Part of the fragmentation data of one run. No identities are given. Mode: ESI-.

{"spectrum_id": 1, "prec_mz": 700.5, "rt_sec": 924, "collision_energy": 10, "mz": [255.2,281.2,312.3,401.0,418.2,436.2,437.0,464.2,472.9,540.9,640.9,660.9,700.4,700.9], "intensity": [19.2,96.5,17.2,19.2,21.7,100.0,24.1,22.2,19.2,17.2,19.2,28.6,43.8,55.2]}

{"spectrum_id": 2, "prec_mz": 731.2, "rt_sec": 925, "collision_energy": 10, "mz": [316.9,371.0,477.0,493.2,506.9,522.9,565.0,567.0,572.9,631.0,670.9,690.9,730.9,731.4], "intensity": [76.9,92.3,71.1,71.1,98.1,73.1,84.6,80.8,82.7,100.0,65.4,78.9,98.1,57.7]}

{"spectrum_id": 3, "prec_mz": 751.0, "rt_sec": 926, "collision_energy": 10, "mz": [331.2,438.9,506.9,519.0,547.0,566.9,584.9,630.9,642.9,670.9,690.9,710.9,730.9,750.9], "intensity": [26.3,24.7,34.7,24.2,41.6,26.8,25.8,45.8,25.8,35.3,24.7,37.9,79.5,100.0]}

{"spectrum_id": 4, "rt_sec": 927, "mz": [340.6,359.0,690.7,701.9,718.8,731.0,745.7,750.5,765.2,778.8,790.9,806.1,832.7], "intensity": [3.1,11.0,2.7,6.9,19.5,4.8,16.1,2.1,14.6,63.0,12.2,100.0,5.6]}

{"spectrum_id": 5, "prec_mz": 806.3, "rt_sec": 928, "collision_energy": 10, "mz": [255.2,255.6,283.2,480.2,482.3,490.3,500.0,507.3,508.3,675.5,746.4], "intensity": [46.0,5.6,26.3,2.4,2.7,3.8,4.0,3.8,57.0,3.2,100.0]}

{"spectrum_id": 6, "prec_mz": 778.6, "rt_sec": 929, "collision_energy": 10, "mz": [255.2,255.6,331.2,439.0,462.2,480.2,508.3,594.8,718.4], "intensity": [100.0,3.2,4.0,3.2,10.3,33.7,3.2,8.3,90.1]}

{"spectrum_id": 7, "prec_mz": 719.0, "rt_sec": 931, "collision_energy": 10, "mz": [255.2,311.1,420.9,437.0,462.9,475.0,495.0,552.9,578.9,614.9,658.9,698.9,700.8,718.9], "intensity": [76.4,39.4,35.4,45.7,55.1,46.5,40.9,39.4,59.9,40.9,49.6,69.3,42.5,100.0]}

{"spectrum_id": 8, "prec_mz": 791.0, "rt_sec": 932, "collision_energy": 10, "mz": [255.2,403.2,413.0,451.0,466.3,474.3,487.1,492.3,493.3,546.9,730.4,730.8,731.5,790.9], "intensity": [25.4,13.5,6.9,6.9,12.9,14.2,8.4,100.0,12.9,8.1,27.4,8.6,18.3,10.9]}

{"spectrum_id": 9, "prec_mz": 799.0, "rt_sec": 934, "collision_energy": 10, "mz": [305.1,347.0,391.0,401.0,445.9,453.1,475.0,488.9,508.0,515.0,594.9,759.0,779.0,799.0], "intensity": [27.3,31.8,27.3,27.3,50.0,27.3,27.3,36.4,31.8,45.5,45.5,31.8,47.7,100.0]}

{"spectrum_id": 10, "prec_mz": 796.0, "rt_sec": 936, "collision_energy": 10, "mz": [378.0,448.9,481.9,504.0,542.9,551.9,571.9,631.9,676.0,715.9,735.8,775.8,777.9,795.9], "intensity": [35.7,25.2,19.6,26.6,25.2,31.5,25.2,23.8,37.1,35.7,31.5,24.5,21.7,100.0]}

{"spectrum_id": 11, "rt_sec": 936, "mz": [314.0,322.5,381.2,455.1,701.6,718.2,731.8,746.0,764.6,771.2,778.8,791.1,805.5,833.6], "intensity": [6.5,5.7,13.2,3.8,11.3,31.7,3.4,26.9,8.5,4.7,99.1,36.6,100.0,8.5]}

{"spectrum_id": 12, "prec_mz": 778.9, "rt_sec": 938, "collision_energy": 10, "mz": [255.2,335.5,462.2,480.2,481.3,535.0,543.0,554.9,559.0,678.9,718.4,718.9,719.4,779.0], "intensity": [100.0,14.1,13.7,58.5,10.3,9.8,6.4,8.1,7.7,6.4,67.5,10.3,12.0,9.4]}

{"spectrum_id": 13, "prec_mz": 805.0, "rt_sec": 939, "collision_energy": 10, "mz": [255.2,255.6,281.3,355.0,408.9,412.9,470.9,481.1,506.2,540.9,615.0,744.4,745.4,804.9], "intensity": [53.4,10.7,80.6,11.7,18.4,20.4,13.6,11.7,17.5,23.3,14.6,100.0,75.7,21.4]}

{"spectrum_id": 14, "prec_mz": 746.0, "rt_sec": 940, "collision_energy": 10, "mz": [255.2,283.2,388.0,459.9,512.0,518.0,561.9,579.9,642.0,645.9,686.0,706.0,745.8,746.0], "intensity": [100.0,17.2,30.1,19.4,35.5,29.0,21.5,28.0,19.4,18.3,28.0,33.3,60.2,24.7]}

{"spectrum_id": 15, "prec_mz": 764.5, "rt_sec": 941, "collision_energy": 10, "mz": [227.2,255.2,377.2,389.2,394.0,448.2,466.3,563.5,565.6,578.9,664.8,704.4,718.4,764.8], "intensity": [6.0,36.1,12.8,7.9,6.6,16.9,100.0,7.6,6.6,6.6,12.3,67.5,10.9,17.8]}

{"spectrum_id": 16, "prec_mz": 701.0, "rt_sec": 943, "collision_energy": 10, "mz": [387.0,435.0,437.0,438.9,456.9,476.9,498.9,580.9,600.9,620.9,640.9,660.9,680.9,700.9], "intensity": [33.7,34.3,33.7,26.0,51.5,37.3,26.6,27.2,33.1,26.6,54.4,30.2,40.2,100.0]}

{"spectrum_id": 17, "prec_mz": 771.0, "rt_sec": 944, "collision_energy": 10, "mz": [443.0,464.9,500.9,506.9,547.0,566.9,590.9,610.9,630.9,650.9,711.0,730.8,750.9,770.9], "intensity": [29.4,27.6,28.2,39.9,37.4,36.2,25.8,30.1,46.0,48.5,36.8,40.5,46.0,100.0]}

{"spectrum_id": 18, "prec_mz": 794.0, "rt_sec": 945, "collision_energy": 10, "mz": [255.3,283.1,305.3,332.0,465.1,494.4,498.0,634.0,673.9,733.4,733.9,744.5,773.9,793.9], "intensity": [32.4,37.1,32.4,40.0,42.8,51.4,57.1,68.6,37.1,38.1,43.8,50.5,33.3,100.0]}

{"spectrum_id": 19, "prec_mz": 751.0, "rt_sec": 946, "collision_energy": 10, "mz": [331.1,361.0,399.0,447.0,483.0,526.9,547.0,586.9,607.0,610.9,650.9,710.9,730.9,750.9], "intensity": [27.5,27.5,22.5,23.7,22.5,33.2,22.5,30.4,22.2,23.1,40.8,31.0,53.8,100.0]}

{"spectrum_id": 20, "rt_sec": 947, "mz": [343.0,359.1,434.9,517.4,676.0,700.7,718.9,746.3,750.8,763.7,778.8,790.9,805.9,833.6], "intensity": [2.5,6.8,3.2,2.5,6.1,9.1,21.8,24.3,4.9,11.7,100.0,22.5,87.5,4.1]}

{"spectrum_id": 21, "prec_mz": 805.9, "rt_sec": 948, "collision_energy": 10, "mz": [168.0,255.2,255.5,256.2,281.3,282.3,317.0,342.0,480.2,507.2,508.3,745.4,746.4,805.8], "intensity": [16.1,73.2,21.4,22.3,30.3,41.1,16.1,19.6,32.2,16.1,35.7,100.0,44.7,15.2]}

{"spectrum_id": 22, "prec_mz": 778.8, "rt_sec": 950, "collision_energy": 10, "mz": [255.2,255.8,329.1,371.0,451.1,480.2,506.9,553.0,555.0,573.0,718.4,738.8,778.8,779.0], "intensity": [100.0,2.6,2.6,9.3,3.1,32.6,3.1,6.6,6.6,4.4,64.3,3.1,6.2,8.4]}

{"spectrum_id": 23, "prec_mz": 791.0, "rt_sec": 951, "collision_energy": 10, "mz": [255.2,331.0,353.0,403.2,410.9,474.3,492.3,492.7,493.3,546.9,670.9,730.4,731.4,790.8], "intensity": [52.2,9.3,8.3,15.0,11.7,15.2,100.0,9.7,21.8,11.7,8.5,44.0,24.0,15.0]}

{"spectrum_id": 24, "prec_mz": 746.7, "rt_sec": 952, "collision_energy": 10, "mz": [255.3,283.3,427.0,432.9,502.9,508.3,522.9,528.8,542.9,606.9,666.9,707.0,746.4,746.9], "intensity": [100.0,35.8,17.5,27.7,29.9,16.8,17.5,26.3,23.4,16.8,29.2,19.7,24.8,45.3]}

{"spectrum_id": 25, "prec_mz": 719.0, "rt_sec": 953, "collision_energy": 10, "mz": [255.2,335.1,338.9,391.0,491.1,494.9,518.9,551.1,578.9,598.8,678.9,698.9,718.9,719.4], "intensity": [25.2,30.3,25.2,35.5,27.7,26.4,26.4,43.2,25.8,30.3,42.6,40.0,100.0,31.0]}

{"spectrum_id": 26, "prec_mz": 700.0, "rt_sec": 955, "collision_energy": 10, "mz": [281.2,305.0,356.0,436.2,444.2,449.9,476.0,533.9,535.9,599.9,639.9,679.9,699.9,700.4], "intensity": [100.0,18.5,25.9,61.7,21.6,17.9,22.8,24.7,27.1,25.9,25.3,25.3,56.2,51.2]}

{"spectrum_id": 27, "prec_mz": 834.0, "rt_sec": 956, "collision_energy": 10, "mz": [255.2,281.2,282.2,283.2,309.3,310.3,311.3,419.2,437.2,509.3,772.5,773.5,773.9,774.4], "intensity": [12.0,29.3,17.8,29.6,51.6,28.3,38.6,11.5,16.0,18.0,13.5,100.0,12.3,27.8]}

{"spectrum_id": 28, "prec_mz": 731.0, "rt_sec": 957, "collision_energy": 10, "mz": [349.0,360.8,393.0,461.0,486.9,506.9,526.9,551.0,586.9,590.9,607.0,610.9,670.8,730.9], "intensity": [28.1,28.1,28.1,51.0,30.2,43.8,45.8,29.2,40.6,49.0,33.3,46.9,35.4,100.0]}

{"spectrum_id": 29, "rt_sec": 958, "mz": [317.2,335.5,339.0,359.0,377.0,594.5,703.7,718.7,731.9,745.7,778.8,790.9,805.8,833.9], "intensity": [4.0,5.1,9.1,13.5,4.7,4.2,10.0,38.2,8.9,34.0,100.0,31.0,99.5,4.7]}

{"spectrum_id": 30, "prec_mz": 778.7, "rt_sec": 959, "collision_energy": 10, "mz": [227.1,255.2,255.6,331.2,460.9,462.2,480.2,480.4,480.9,495.0,575.0,718.4,719.0,778.9], "intensity": [8.5,100.0,13.5,7.5,4.7,11.6,15.4,7.2,5.6,5.6,5.6,82.1,13.2,6.6]}

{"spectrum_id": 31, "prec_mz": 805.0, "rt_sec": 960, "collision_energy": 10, "mz": [255.2,281.2,313.0,351.0,359.1,473.0,480.2,494.9,506.3,507.2,540.9,624.9,744.4,745.4], "intensity": [81.2,67.2,25.0,15.6,23.4,42.2,39.1,17.2,46.9,39.1,26.6,21.9,87.5,100.0]}

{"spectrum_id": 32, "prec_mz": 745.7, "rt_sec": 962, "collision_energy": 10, "mz": [255.2,281.3,282.3,284.3,317.0,339.1,409.9,435.2,480.2,562.1,601.9,725.9,745.4,745.9], "intensity": [28.4,55.4,47.3,28.4,35.1,24.3,32.4,25.7,25.7,32.4,41.9,48.7,37.8,100.0]}

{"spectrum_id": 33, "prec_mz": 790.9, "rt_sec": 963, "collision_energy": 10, "mz": [255.2,377.2,403.2,430.8,466.2,474.3,487.0,492.2,545.1,551.0,627.0,730.4,731.4,750.9], "intensity": [44.6,10.0,30.3,9.0,12.8,32.2,10.0,100.0,7.6,12.8,13.7,45.5,9.0,8.5]}

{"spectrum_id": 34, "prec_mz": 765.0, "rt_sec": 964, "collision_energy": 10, "mz": [255.2,403.1,433.0,466.3,467.3,492.9,500.9,520.9,532.9,560.9,600.9,704.9,744.9,764.9], "intensity": [68.0,50.5,61.2,89.3,55.3,46.6,47.6,59.2,66.0,54.3,50.5,96.1,89.3,100.0]}

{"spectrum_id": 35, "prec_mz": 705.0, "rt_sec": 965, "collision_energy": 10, "mz": [409.0,481.0,500.9,511.2,520.9,539.0,544.9,564.9,585.2,604.9,624.9,684.9,704.9,705.1], "intensity": [60.0,73.9,57.4,88.7,59.1,47.8,58.3,53.9,100.0,47.8,65.2,61.7,90.4,60.0]}

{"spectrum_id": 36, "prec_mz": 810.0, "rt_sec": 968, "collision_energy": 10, "mz": [334.0,348.0,381.9,428.0,456.0,522.0,526.0,542.0,603.9,626.0,669.9,750.0,790.0,810.0], "intensity": [23.1,38.5,69.2,30.8,34.6,46.1,38.5,23.1,23.1,38.5,19.2,34.6,42.3,100.0]}

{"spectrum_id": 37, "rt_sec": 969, "mz": [322.7,355.0,381.1,436.0,501.5,697.5,703.5,718.3,730.9,745.8,765.0,778.8,791.1,806.3], "intensity": [9.9,4.3,4.6,6.5,4.8,4.6,8.9,39.1,12.6,50.2,5.1,100.0,20.5,95.2]}

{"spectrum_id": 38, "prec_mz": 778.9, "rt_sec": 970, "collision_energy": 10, "mz": [255.2,255.8,431.0,480.2,534.9,543.0,574.9,658.8,718.4,719.0,719.4,738.8,759.0,778.9], "intensity": [100.0,5.4,7.3,47.0,7.8,8.1,10.2,5.6,53.0,5.9,7.8,5.4,8.6,10.8]}

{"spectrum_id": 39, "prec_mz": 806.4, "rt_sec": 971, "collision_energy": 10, "mz": [255.3,282.3,283.3,283.5,367.0,462.4,480.2,490.4,508.3,508.8,517.0,542.0,618.0,746.4], "intensity": [46.4,4.7,18.0,6.6,4.7,2.5,6.0,5.0,51.4,3.2,2.8,5.0,5.0,100.0]}

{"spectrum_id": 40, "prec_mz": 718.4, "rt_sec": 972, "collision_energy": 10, "mz": [255.3,281.2,397.0,414.0,489.9,510.0,514.9,577.9,598.0,651.8,679.0,697.9,699.0,718.4], "intensity": [100.0,6.7,20.0,15.6,24.4,8.9,24.4,8.9,28.9,10.0,10.0,15.6,33.3,58.9]}

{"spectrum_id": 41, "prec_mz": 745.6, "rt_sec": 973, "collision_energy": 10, "mz": [255.3,281.3,282.3,418.2,448.9,449.9,472.9,477.1,480.3,481.3,542.9,665.9,745.5,745.8], "intensity": [28.3,26.1,17.4,19.6,21.7,17.4,32.6,26.1,17.4,28.3,65.2,19.6,100.0,60.9]}

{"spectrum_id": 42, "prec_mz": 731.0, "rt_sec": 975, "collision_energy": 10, "mz": [417.0,427.0,471.0,473.0,567.0,584.9,590.9,611.0,630.9,650.9,670.9,690.9,710.9,730.9], "intensity": [37.8,24.4,33.1,23.8,30.8,22.7,39.0,27.9,40.1,36.0,41.9,48.3,45.3,100.0]}

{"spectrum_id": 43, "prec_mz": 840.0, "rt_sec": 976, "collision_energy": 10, "mz": [322.0,414.0,447.2,465.2,466.2,510.9,575.9,655.9,672.2,679.8,759.9,819.8,839.8,840.0], "intensity": [21.2,23.9,30.1,100.0,67.2,24.8,38.1,43.4,21.2,31.9,44.2,46.9,21.2,26.5]}

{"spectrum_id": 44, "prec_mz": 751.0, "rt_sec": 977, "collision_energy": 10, "mz": [347.1,389.0,441.0,475.0,492.9,505.0,542.9,546.9,567.0,590.9,690.9,710.9,730.9,750.8], "intensity": [42.7,30.7,36.0,36.0,52.0,37.3,49.3,93.3,60.0,41.3,38.7,100.0,73.3,37.3]}

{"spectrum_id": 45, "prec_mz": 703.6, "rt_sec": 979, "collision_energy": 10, "mz": [340.0,362.3,369.1,412.0,419.8,446.9,465.4,486.0,544.1,664.0,683.9,703.5,703.7,704.0], "intensity": [22.8,100.0,27.9,22.8,53.2,30.4,34.2,22.8,21.5,30.4,24.0,24.0,25.3,83.5]}

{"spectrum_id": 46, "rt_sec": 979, "mz": [339.6,358.9,378.8,403.0,420.4,617.9,704.1,718.3,745.4,764.6,778.7,790.7,805.8,834.2], "intensity": [10.5,18.8,5.4,3.9,4.4,4.4,3.7,37.2,15.9,6.4,100.0,35.9,94.9,9.8]}

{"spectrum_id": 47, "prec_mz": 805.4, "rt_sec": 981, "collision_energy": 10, "mz": [255.2,256.3,281.2,282.2,407.0,444.9,473.0,480.2,481.2,506.3,507.2,543.0,744.4,745.4], "intensity": [29.6,13.1,27.7,9.2,3.8,5.7,5.1,28.0,13.4,10.5,9.9,4.8,7.6,100.0]}

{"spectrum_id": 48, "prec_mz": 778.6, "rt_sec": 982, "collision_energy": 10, "mz": [255.2,255.7,425.0,442.9,453.1,456.8,462.2,464.3,480.3,495.0,514.8,594.9,718.4,778.9], "intensity": [87.4,4.4,4.4,4.4,5.9,5.9,5.2,3.7,53.3,4.1,3.7,7.4,100.0,5.2]}

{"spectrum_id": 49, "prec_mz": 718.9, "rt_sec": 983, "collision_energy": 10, "mz": [255.2,403.0,439.0,455.0,486.8,515.0,539.0,559.0,579.0,618.9,639.0,678.9,718.5,719.0], "intensity": [51.8,42.8,30.3,28.6,32.2,69.6,30.3,42.8,41.1,42.8,32.2,46.4,42.8,100.0]}

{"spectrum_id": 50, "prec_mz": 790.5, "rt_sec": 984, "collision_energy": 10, "mz": [255.2,255.6,327.1,402.9,403.2,448.2,466.3,472.1,474.3,474.9,492.3,492.7,557.2,730.4], "intensity": [19.4,3.7,5.6,6.5,13.8,11.2,3.5,3.5,17.8,4.2,100.0,4.7,3.5,88.6]}

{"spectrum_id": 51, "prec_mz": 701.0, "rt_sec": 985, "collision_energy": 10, "mz": [399.1,418.2,419.1,428.9,453.0,477.0,497.0,516.9,542.9,560.9,600.9,660.9,680.9,700.9], "intensity": [57.5,80.9,44.7,44.7,63.8,46.8,63.8,100.0,40.4,63.8,51.1,42.6,48.9,74.5]}

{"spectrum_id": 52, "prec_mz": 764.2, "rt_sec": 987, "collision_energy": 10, "mz": [255.2,303.2,377.2,448.2,466.2,494.9,556.0,563.5,565.5,703.9,704.4,718.5,724.0,763.9], "intensity": [45.4,8.8,10.9,12.2,100.0,11.3,10.1,12.2,12.2,11.8,60.5,16.4,9.7,34.4]}

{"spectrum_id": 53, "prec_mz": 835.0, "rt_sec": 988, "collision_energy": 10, "mz": [311.3,311.5,312.4,446.9,490.9,502.8,511.0,543.0,550.9,570.9,650.9,655.0,774.5,834.9], "intensity": [100.0,42.5,23.6,23.6,18.9,25.2,27.6,30.7,37.0,26.0,22.0,29.1,18.1,44.1]}

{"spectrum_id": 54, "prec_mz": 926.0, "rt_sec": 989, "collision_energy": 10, "mz": [317.3,343.1,372.1,401.0,428.0,589.8,591.8,620.1,666.0,679.9,785.9,797.5,865.9,926.0], "intensity": [38.5,87.2,35.9,53.9,35.9,38.5,46.1,100.0,41.0,41.0,61.5,61.5,43.6,69.2]}

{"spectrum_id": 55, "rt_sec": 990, "mz": [359.7,368.1,386.8,536.9,561.0,690.2,704.4,718.3,731.1,745.8,750.5,779.0,791.3,805.6], "intensity": [28.4,11.8,9.3,8.3,6.2,19.4,11.1,37.0,28.4,40.1,7.3,100.0,31.5,89.9]}

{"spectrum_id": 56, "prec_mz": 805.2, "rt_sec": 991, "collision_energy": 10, "mz": [255.2,256.2,281.2,282.3,340.9,439.1,481.3,501.0,506.2,507.2,556.8,560.9,621.0,745.4], "intensity": [59.8,14.4,33.9,14.9,7.5,13.8,8.6,16.1,26.4,13.2,16.7,9.8,13.2,100.0]}

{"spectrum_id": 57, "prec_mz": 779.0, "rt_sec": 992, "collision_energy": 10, "mz": [255.2,305.0,377.0,481.2,486.0,594.9,634.9,658.9,698.9,718.4,718.9,719.4,738.9,778.9], "intensity": [100.0,22.8,19.9,32.7,18.1,33.3,18.1,19.9,36.3,39.2,19.3,66.1,42.7,57.3]}

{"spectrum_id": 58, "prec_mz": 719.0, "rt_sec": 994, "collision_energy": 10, "mz": [255.3,325.1,382.9,427.0,528.9,533.0,534.9,539.1,558.9,578.9,618.9,678.9,698.8,718.9], "intensity": [38.6,26.7,33.7,21.8,31.7,28.7,55.5,23.8,22.8,22.8,48.5,33.7,35.6,100.0]}

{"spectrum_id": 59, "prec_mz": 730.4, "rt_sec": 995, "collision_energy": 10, "mz": [255.3,342.0,379.1,403.2,405.1,425.0,441.0,474.2,492.3,506.0,569.9,650.0,669.9,730.4], "intensity": [61.1,18.9,18.5,46.9,18.9,22.2,18.9,22.5,100.0,20.7,21.5,20.7,18.9,34.9]}

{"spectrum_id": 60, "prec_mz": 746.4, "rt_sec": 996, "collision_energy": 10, "mz": [255.2,283.3,375.0,436.1,441.9,483.0,489.1,508.1,508.2,518.9,645.9,667.0,676.4,746.4], "intensity": [100.0,66.7,27.6,43.7,28.7,31.0,31.0,32.2,31.0,34.5,37.9,55.2,34.5,62.1]}

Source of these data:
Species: Mus musculus
Mass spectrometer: ABI Sciex 5500 QTrap
Study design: Lipidomics of mouse embryonic lenses at E18.5 comparing Gpx4 knockout with wild type to test how GPX4 loss affects phospholipids and oxidized phospholipids. Four pooled lens samples per genotype were each acquired with three scan types.
Sample: time: embryonic day 18.5; material: embryonic eye lens; genotype: Gpx4 knockout; method: precursor scan 255, negative mode, C18; sample source: Eye lens tissue
Project: Deficiency in glutathione peroxidase 4 (GPX4) results in abnormal lens development and newborn cataract
